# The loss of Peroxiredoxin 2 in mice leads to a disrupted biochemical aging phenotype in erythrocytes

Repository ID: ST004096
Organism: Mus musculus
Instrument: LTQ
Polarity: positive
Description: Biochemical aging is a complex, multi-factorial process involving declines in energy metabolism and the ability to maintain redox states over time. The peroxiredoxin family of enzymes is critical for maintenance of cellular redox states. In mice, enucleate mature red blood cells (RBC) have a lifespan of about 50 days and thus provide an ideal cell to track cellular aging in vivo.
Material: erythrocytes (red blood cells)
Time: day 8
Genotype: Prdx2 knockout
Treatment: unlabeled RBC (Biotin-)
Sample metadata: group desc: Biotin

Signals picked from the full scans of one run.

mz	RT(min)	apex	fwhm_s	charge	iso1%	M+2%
640.3	5.25	2.3e4	6	-	-	-
708.6	5.25	2.2e4	6	-	-	-
595.2	5.25	2.2e4	3	-	-	-
801.4	5.25	1.8e4	8	-	-	-
663.0	5.25	1.8e4	3	-	-	-
518.3	5.25	1.8e4	3	-	-	-
652.9	5.25	1.6e4	4	-	-	-
905.9	5.25	1.5e4	3	-	-	-
594.3	5.25	1.4e4	5	-	-	-
701.1	5.25	1.2e4	4	-	-	-
507.3	5.25	1.2e4	3	-	-	-
868.0	5.26	4.7e4	5	1	59	-
572.4	5.26	3.8e4	4	-	-	-
745.8	5.26	2.5e4	3	-	-	-
573.3	5.26	2.4e4	4	-	-	-
552.2	5.26	2.3e4	3	-	-	-
468.0	5.26	2.1e4	3	-	-	-
537.2	5.26	1.7e4	5	-	-	-
272.0	5.27	7.2e4	3	-	-	-
234.1	5.27	5.9e4	10	-	-	-
866.5	5.27	5.8e4	3	-	-	-
255.2	5.27	5.6e4	5	-	-	-
674.3	5.27	5.5e4	2	-	-	-
114.2	5.27	4.7e4	5	-	-	-
277.2	5.27	4.3e4	5	-	-	-
788.5	5.27	4.2e4	5	-	-	-
903.8	5.27	4.0e4	2	-	-	-
772.2	5.27	2.4e4	5	-	-	-
192.2	5.27	2.1e4	14	-	-	-
482.0	5.27	9.3e4	6	1	43	-
371.4	5.27	8.1e4	2	-	-	-
839.0	5.27	5.6e4	8	-	-	-
481.4	5.27	5.1e4	4	-	-	-
267.2	5.27	3.6e4	3	-	-	-
455.9	5.27	1.8e4	3	-	-	-
589.1	5.27	1.8e4	5	-	-	-
543.3	5.27	1.2e4	3	-	-	-
481.8	5.28	9.1e4	3	1	44	-
867.2	5.28	6.8e4	5	-	-	-
746.4	5.28	5.3e4	3	-	-	-
